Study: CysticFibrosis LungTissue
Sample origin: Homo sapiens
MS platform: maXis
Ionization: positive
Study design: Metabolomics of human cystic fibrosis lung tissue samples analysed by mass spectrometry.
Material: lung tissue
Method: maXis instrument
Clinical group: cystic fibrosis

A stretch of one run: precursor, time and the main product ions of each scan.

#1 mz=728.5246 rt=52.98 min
Peak,Product m/z,I(rel)
1,685.439,100
2,686.440,71
3,184.074,44
4,687.446,23
5,146.982,16
6,543.494,11
7,726.566,11
8,117.084,10
9,725.545,10
10,545.517,9
11,544.508,9
12,708.123,8
13,270.979,8
14,548.846,8
15,724.577,8
16,668.514,8
17,523.449,7
18,682.524,7
19,725.425,7
20,339.278,7
21,337.278,6
22,441.217,6
23,724.529,6
24,688.464,5
25,725.632,5

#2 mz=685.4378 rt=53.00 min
Peak,Product m/z,I(rel)
1,685.434,100
2,683.436,6
3,681.974,5
4,572.010,4
5,683.223,4
6,660.434,4
7,683.935,3
8,184.076,3

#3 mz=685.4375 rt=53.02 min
Peak,Product m/z,I(rel)
1,685.431,100
2,683.745,10
3,683.398,6
4,682.468,6
5,683.113,6
6,683.613,6

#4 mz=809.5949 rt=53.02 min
Peak,Product m/z,I(rel)
1,150.127,100
2,809.593,42
3,184.074,39
4,146.981,37
5,805.557,16
6,806.558,12
7,603.523,11
8,626.528,10
9,605.544,10
10,806.671,10
11,627.533,9
12,604.530,9
13,151.131,9
14,774.488,8
15,265.260,8
16,625.517,8
17,207.998,8
18,313.266,8
19,467.261,7
20,744.464,7
21,621.461,7
22,600.493,7
23,606.555,6
24,751.535,6
25,807.585,6
26,134.104,6
27,98.929,6
28,105.119,6
29,135.105,6
30,513.375,6
31,777.485,6
32,807.651,6
33,167.989,5
34,622.476,5
35,623.475,5
36,752.516,5

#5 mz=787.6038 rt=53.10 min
Peak,Product m/z,I(rel)
1,184.073,100
2,787.599,22
3,783.565,17
4,164.006,14
5,785.582,12
6,784.560,10
7,722.567,10
8,722.532,7
9,122.096,7
10,607.506,7
11,185.076,7
12,123.090,6
13,649.512,6
14,226.946,6
15,176.992,6
16,755.473,6
17,124.996,5
18,723.546,5
19,265.173,5
20,603.550,5
21,186.077,5
22,316.207,5
23,628.524,5
24,649.180,4
25,545.260,4
26,755.973,4
27,341.317,4
28,650.534,3
29,723.603,3
30,785.007,3
31,724.513,3
32,667.546,3
33,647.478,3
34,648.512,3
35,120.967,3
36,752.467,3

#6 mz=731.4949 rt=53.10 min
Peak,Product m/z,I(rel)
1,184.072,100
2,686.423,19
3,728.495,14
4,377.242,13
5,591.557,12
6,729.609,11
7,200.129,10
8,729.255,9
9,185.078,9
10,687.462,9
11,727.391,8
12,146.984,8
13,685.443,8
14,665.584,8
15,666.598,7
16,728.963,7
17,125.003,7
18,729.506,6
19,669.426,6
20,378.257,6
21,545.493,6
22,339.288,6
23,663.438,6

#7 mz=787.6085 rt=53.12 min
Peak,Product m/z,I(rel)
1,184.075,100
2,787.605,16
3,784.593,12
4,120.966,9
5,122.098,9
6,649.516,8
7,785.579,8
8,722.543,7
9,783.569,7
10,125.108,7
11,185.075,7
12,164.006,7
13,377.243,6
14,649.182,6
15,756.527,6
16,244.162,6
17,350.957,5
18,549.484,5
19,647.515,5
20,265.164,5
21,226.951,5
22,783.742,4
23,752.462,4
24,756.486,4
25,603.538,4
26,606.538,4
27,625.520,4
28,755.517,4
29,650.509,4
30,378.248,4
31,599.492,3
32,130.156,3

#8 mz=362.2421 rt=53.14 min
Peak,Product m/z,I(rel)
1,362.244,100
2,226.953,11
3,158.961,9
4,360.202,7
5,90.977,6
6,150.126,6

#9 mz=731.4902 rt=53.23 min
Peak,Product m/z,I(rel)
1,184.075,100
2,728.550,19
3,686.449,17
4,687.432,17
5,665.577,14
6,729.595,12
7,728.993,12
8,146.985,10
9,731.479,10
10,729.831,8
11,145.097,8
12,397.257,8
13,185.074,8
14,729.527,8
15,495.262,7
16,688.434,7
17,727.564,6
18,666.562,6
19,664.442,5

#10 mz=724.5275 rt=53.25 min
Peak,Product m/z,I(rel)
1,685.435,100
2,722.552,52
3,686.436,33
4,724.527,16
5,146.978,13
6,164.011,13
7,685.553,10
8,721.633,9
9,687.447,9
10,184.078,8
11,314.709,8
12,645.410,8
13,722.799,6
14,688.949,6
15,279.272,5
16,583.492,5
17,681.487,5
18,119.082,5
19,120.968,5

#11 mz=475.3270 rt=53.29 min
Peak,Product m/z,I(rel)
1,475.324,100
2,473.348,17
3,473.203,13
4,135.005,11
5,140.050,9
6,153.056,8
7,121.015,8
8,270.981,7
9,473.409,6

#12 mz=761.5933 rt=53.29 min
Peak,Product m/z,I(rel)
1,184.074,100
2,185.076,19
3,758.557,18
4,759.574,16
5,758.612,14
6,757.558,12
7,758.995,10
8,124.999,9
9,551.326,8
10,714.750,8
11,730.990,7
12,758.456,6
13,730.495,6
14,759.980,6
15,737.823,5
16,729.934,5

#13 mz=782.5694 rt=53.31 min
Peak,Product m/z,I(rel)
1,184.073,100
2,782.565,17
3,146.982,11
4,599.495,8
5,122.094,4
6,185.077,4
7,577.514,3
8,124.998,3
9,779.004,3
10,578.509,3

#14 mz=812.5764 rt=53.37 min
Peak,Product m/z,I(rel)
1,150.127,100
2,184.072,19
3,810.610,18
4,809.581,18
5,146.980,12
6,812.583,11
7,625.525,10
8,151.128,9
9,751.497,7
10,808.598,6
11,626.511,6
12,135.103,6
13,777.485,5
14,264.260,5
15,764.536,5
16,185.080,5
17,608.158,4
18,158.967,4
19,134.095,4
20,809.073,4
21,475.298,4
22,167.977,4
23,804.573,4
24,208.014,4
25,777.962,4
26,603.526,4
27,809.699,3
28,752.771,3
29,120.961,3
30,748.486,3
31,500.100,3
32,809.023,3
33,629.539,3
34,604.539,3
35,528.240,3

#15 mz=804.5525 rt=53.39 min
Peak,Product m/z,I(rel)
1,146.982,100
2,804.553,48
3,621.485,45
4,625.512,36
5,184.073,34
6,622.494,27
7,603.531,11
8,749.514,10
9,745.476,10
10,313.271,10
11,599.499,10
12,626.526,9
13,746.481,9
14,801.612,7
15,623.489,7
16,800.507,7
17,604.544,7
18,314.286,7
19,748.475,7
20,600.509,6
21,524.298,6
22,801.014,6
23,147.990,6
24,283.035,5
25,364.737,5
26,800.560,5
27,622.613,5
28,136.117,5
29,441.231,5
30,802.673,5
31,492.252,5
32,182.104,5
33,789.526,5
34,801.479,5
35,769.525,4
36,775.489,4

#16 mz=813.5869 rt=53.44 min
Peak,Product m/z,I(rel)
1,150.128,100
2,184.074,36
3,151.131,19
4,810.606,12
5,811.597,12
6,146.982,10
7,777.994,10
8,809.591,10
9,627.523,9
10,811.516,9
11,185.068,8
12,167.978,8
13,777.505,6
14,810.502,6
15,329.253,5
16,135.102,5
17,129.871,5
18,628.513,5
19,443.264,5
20,745.626,5
21,207.999,4
22,265.178,4
23,744.621,4
24,150.159,4
25,747.506,4
26,811.995,4
27,604.548,4
28,808.506,4
29,508.256,3
30,743.608,3
31,778.490,3
32,626.508,3
33,149.065,3

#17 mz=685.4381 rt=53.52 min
Peak,Product m/z,I(rel)
1,685.434,100
2,150.123,11
3,683.223,10
4,615.485,7
5,273.828,6
6,617.493,6
7,619.523,3

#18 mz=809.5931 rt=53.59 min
Peak,Product m/z,I(rel)
1,150.129,100
2,184.073,69
3,146.982,51
4,625.521,21
5,809.588,19
6,603.536,16
7,806.568,12
8,185.075,12
9,749.514,11
10,604.550,10
11,805.547,10
12,623.491,9
13,626.529,9
14,151.132,8
15,627.538,8
16,746.484,7
17,750.509,7
18,777.503,7
19,622.488,7
20,135.105,7
21,605.554,6
22,777.989,6
23,747.487,6
24,806.616,6
25,528.263,6
26,751.528,5
27,137.130,5
28,463.206,5
29,807.548,5
30,95.090,5
31,109.110,5
32,517.997,5
33,56.904,4
34,184.022,4
35,624.478,4
36,120.975,4

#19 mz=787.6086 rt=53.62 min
Peak,Product m/z,I(rel)
1,184.073,100
2,787.609,26
3,783.583,14
4,784.567,13
5,208.013,11
6,756.487,10
7,785.602,10
8,578.521,10
9,341.309,9
10,755.471,8
11,755.988,8
12,122.095,8
13,120.974,8
14,785.994,7
15,125.106,7
16,146.982,6
17,649.517,6
18,579.502,6
19,164.005,6
20,627.548,6
21,695.762,6
22,124.998,6
23,185.074,5
24,270.985,5
25,731.462,5
26,785.557,5

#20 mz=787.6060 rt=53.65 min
Peak,Product m/z,I(rel)
1,184.072,100
2,787.617,19
3,185.075,15
4,164.010,12
5,783.566,11
6,784.568,11
7,585.535,10
8,627.530,9
9,650.520,7
10,649.496,7
11,785.579,7
12,722.510,6
13,785.525,6
14,448.863,6
15,649.530,6
16,344.901,5
17,130.158,5
18,342.322,5
19,603.530,4
20,122.094,4
21,724.555,4
22,755.448,4
23,755.489,4
24,785.477,4
25,120.972,4
26,607.518,4
27,647.530,4
28,755.982,4
29,341.295,4
30,756.467,4
31,605.526,3
32,146.986,3

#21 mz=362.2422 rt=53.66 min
Peak,Product m/z,I(rel)
1,362.242,100
2,226.952,13
3,158.960,13
4,236.118,6
5,360.323,6

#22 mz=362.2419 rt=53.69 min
Peak,Product m/z,I(rel)
1,362.239,100
2,158.964,12
3,226.950,10
4,360.311,10
5,360.266,6

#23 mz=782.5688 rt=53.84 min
Peak,Product m/z,I(rel)
1,184.075,100
2,782.569,19
3,146.983,15
4,599.504,6
5,577.518,5
6,600.491,5
7,185.073,4
8,578.514,3
9,124.997,3
10,778.530,3
11,104.108,3
12,527.354,3
13,147.985,3
14,122.095,3
15,724.477,3
16,97.103,3
17,778.998,2
18,723.496,2
19,208.001,2
20,599.573,2
21,752.000,2
22,579.535,2

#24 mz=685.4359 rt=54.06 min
Peak,Product m/z,I(rel)
1,685.439,100
2,684.302,4
3,684.240,4
4,684.619,3

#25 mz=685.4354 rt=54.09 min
Peak,Product m/z,I(rel)
1,685.438,100
2,683.445,6
3,451.300,4
4,683.236,3

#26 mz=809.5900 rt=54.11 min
Peak,Product m/z,I(rel)
1,146.983,100
2,809.588,59
3,806.555,42
4,625.515,39
5,184.075,29
6,150.129,26
7,805.549,19
8,749.513,15
9,148.993,13
10,151.137,12
11,603.533,12
12,750.521,12
13,604.535,11
14,622.491,11
15,600.505,10
16,751.472,9
17,626.516,9
18,777.512,9
19,360.243,8
20,601.549,8
21,623.482,8
22,479.328,8
23,95.088,8
24,185.077,8
25,123.110,7
26,805.622,7
27,627.533,7
28,208.001,7
29,125.005,6
30,807.571,6
31,621.498,6
32,465.220,6
33,465.264,5
34,750.478,5
35,164.017,5
36,135.118,5

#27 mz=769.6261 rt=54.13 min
Peak,Product m/z,I(rel)
1,146.979,100
2,226.960,79
3,627.535,77
4,184.073,73
5,628.546,69
6,634.892,68
7,489.391,64
8,465.410,58
9,565.539,58
10,586.480,54
11,135.114,51
12,636.115,49
13,766.553,49
14,491.444,46
15,733.483,46
16,185.126,42
17,767.583,42
18,599.509,39
19,709.496,38
20,733.941,38
21,513.405,36
22,569.437,36
23,341.301,35
24,342.308,35
25,164.004,32

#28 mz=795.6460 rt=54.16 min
Peak,Product m/z,I(rel)
1,795.643,100
2,184.074,29
3,493.418,21
4,146.982,21
5,515.412,17
6,737.535,16
7,120.967,15
8,519.431,14
9,573.495,13
10,791.546,13
11,519.461,13
12,595.463,13
13,302.208,12
14,167.977,11
15,541.417,10
16,517.429,10
17,491.414,9
18,494.421,9
19,653.539,9
20,659.543,9
21,514.412,9
22,598.491,9
23,597.489,8
24,513.393,8
25,121.098,8
26,163.814,8
27,655.575,8
28,115.086,8
29,542.434,8
30,625.538,8
31,651.524,8
32,728.520,8
33,575.509,8
34,793.611,8
35,725.615,7
36,650.524,7

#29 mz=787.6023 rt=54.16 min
Peak,Product m/z,I(rel)
1,184.075,100
2,787.595,27
3,184.103,24
4,783.570,22
5,785.598,18
6,164.011,13
7,785.986,12
8,146.981,11
9,752.007,11
10,784.597,11
11,784.655,11
12,151.157,10
13,785.671,10
14,302.221,9
15,605.558,8
16,120.965,8
17,627.547,7
18,650.522,7
19,585.495,6
20,783.494,6
21,203.175,6
22,600.493,6
23,724.533,6
24,647.417,6
25,185.072,5

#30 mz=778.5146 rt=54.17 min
Peak,Product m/z,I(rel)
1,184.075,100
2,723.504,77
3,146.981,42
4,599.503,39
5,437.188,34
6,301.211,32
7,774.534,27
8,775.572,23
9,724.501,22
10,641.148,21
11,431.928,19
12,362.933,19
13,577.518,19
14,597.500,18
15,641.489,18
16,717.483,18
17,265.265,16
18,600.507,15
19,719.431,13
20,493.371,13
21,596.458,12
22,598.505,12
23,776.524,12
24,595.459,11

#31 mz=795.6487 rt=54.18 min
Peak,Product m/z,I(rel)
1,795.648,100
2,184.072,21
3,146.985,18
4,493.429,16
5,515.390,15
6,623.498,13
7,792.573,12
8,793.623,10
9,135.113,9
10,457.229,9
11,399.785,9
12,492.408,8
13,511.361,8
14,516.400,8
15,541.374,8
16,517.424,8
17,541.417,8
18,793.569,7
19,123.117,7
20,460.245,7
21,793.492,7
22,753.322,7
23,195.002,7
24,573.475,7
25,703.505,7
26,518.381,6
27,625.513,6
28,655.563,6
29,793.758,6
30,755.513,6
31,545.460,6
32,440.235,5
33,614.522,5
34,167.972,5
35,595.468,5
36,650.525,5

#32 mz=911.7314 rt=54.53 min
Peak,Product m/z,I(rel)
1,823.751,100
2,909.825,62
3,335.265,49
4,226.979,40
5,327.271,39
6,599.580,32
7,362.980,30
8,317.259,26
9,824.751,25
10,894.839,24
11,395.275,23
12,908.819,22
13,795.745,22
14,430.981,21
15,655.550,20
16,247.177,20
17,271.025,20
18,462.364,20
19,597.562,18
20,546.457,18
21,742.667,18
22,158.985,18
23,825.747,18
24,541.454,17
25,772.694,17
26,463.252,17
27,669.568,16
28,333.243,16
29,283.061,16
30,629.561,16
31,897.846,15
32,246.159,15
33,321.301,15
34,771.711,15
35,631.568,15
36,826.770,15

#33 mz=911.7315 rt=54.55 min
Peak,Product m/z,I(rel)
1,227.016,100
2,823.873,72
3,283.095,66
4,824.880,58
5,909.967,55
6,335.318,55
7,893.965,53
8,894.987,44
9,363.036,36
10,463.328,35
11,327.314,35
12,825.868,34
13,658.705,34
14,317.290,33
15,655.658,31
16,159.004,29
17,629.656,29
18,417.405,28
19,328.325,27
20,811.888,26
21,841.740,26
22,333.296,26
23,656.670,26
24,772.798,25
25,795.840,24
26,576.647,24
27,782.800,24
28,597.636,23
29,589.622,23
30,599.666,23
31,499.026,23
32,841.788,23
33,812.867,22
34,685.739,22
35,782.882,22
36,230.217,21

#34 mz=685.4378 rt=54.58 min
Peak,Product m/z,I(rel)
1,463.322,100
2,159.008,82
3,227.019,59
4,327.320,54
5,669.747,42
6,683.720,33
7,665.293,32
8,395.321,28

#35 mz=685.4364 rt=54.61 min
Peak,Product m/z,I(rel)
1,227.016,100
2,327.324,55
3,159.015,55
4,463.337,43
5,230.998,40
6,615.655,35
7,683.748,35
8,499.032,28
9,479.319,26
10,667.329,25

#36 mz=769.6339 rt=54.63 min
Peak,Product m/z,I(rel)
1,227.020,100
2,499.049,35
3,635.059,28
4,363.035,24
5,431.040,20
6,159.011,17
7,567.052,16
8,295.036,14
9,767.826,13
10,147.026,12
11,734.180,11
12,229.018,11
13,327.323,11
14,395.336,9
15,636.058,9
16,489.543,8
17,767.806,8
18,569.038,8
19,520.598,8
20,629.741,8
21,762.108,8
22,491.542,7
23,164.056,7
24,184.121,7
25,703.066,7
26,463.332,7
27,731.681,7
28,729.685,6
29,195.062,6
30,303.327,6
31,467.532,6
32,577.684,6
33,637.065,6
34,228.021,5
35,599.350,5
36,493.546,5

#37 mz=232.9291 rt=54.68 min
Peak,Product m/z,I(rel)
1,232.930,100
2,214.917,92
3,158.928,64
4,140.917,48
5,176.938,24
6,186.920,18
7,215.917,17
8,170.929,17
9,130.930,14
10,204.931,11
11,96.930,11
12,208.956,11
13,196.959,11
14,125.986,10
15,112.921,10
16,216.913,10
17,194.907,10
18,170.960,10
19,212.915,9
20,161.955,8
21,184.926,8
22,98.985,7
23,188.944,7
24,178.936,7
25,144.006,6
26,143.905,6
27,159.929,6
28,198.939,5
29,222.935,5
30,216.951,5

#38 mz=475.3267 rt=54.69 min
Peak,Product m/z,I(rel)
1,475.324,100
2,214.917,21
3,250.939,14
4,379.872,13
5,456.714,11
6,344.877,11
7,158.930,11
8,232.923,11
9,362.879,11
10,431.515,11
11,420.856,10
12,412.873,9
13,422.821,9
14,400.860,9
15,302.891,8
16,338.871,8
17,215.914,8
18,432.747,8
19,407.296,8
20,432.844,8
21,433.722,7
22,414.177,7
23,426.833,7
24,286.046,7
25,348.855,7
26,392.365,7
27,324.813,7
28,375.687,7
29,389.480,7
30,428.837,7
31,140.918,7
32,308.833,7
33,367.356,7
34,369.952,6
35,386.730,6
36,408.758,6

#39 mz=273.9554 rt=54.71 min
Peak,Product m/z,I(rel)
1,214.917,100
2,232.925,78
3,158.926,69
4,250.936,51
5,130.932,24
6,230.928,21
7,217.927,21
8,140.914,20
9,216.944,19
10,208.949,17
11,234.954,17
12,198.932,17
13,176.938,16
14,212.930,16
15,194.909,15
16,226.935,14
17,258.930,13
18,222.947,13
19,219.918,13
20,204.930,12
21,233.928,12
22,257.964,12
23,268.958,12
24,212.939,11
25,190.942,11
26,206.898,11
27,172.933,10
28,260.929,10
29,243.925,10
30,248.899,10
31,235.935,9
32,247.944,9
33,116.021,9
34,170.927,9
35,203.939,9
36,252.938,9

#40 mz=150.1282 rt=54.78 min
Peak,Product m/z,I(rel)
1,135.104,100
2,150.128,75
3,134.095,28
4,136.107,10
5,120.079,9
6,133.978,9
7,110.007,7
8,130.009,6
9,148.023,4
10,120.970,4
11,84.029,4
12,119.071,4
13,88.952,4
14,124.885,3
15,138.983,3
16,94.067,3
17,97.959,3
18,124.979,3
19,142.985,3
20,107.073,2
21,118.064,2
22,121.089,2
23,131.995,2
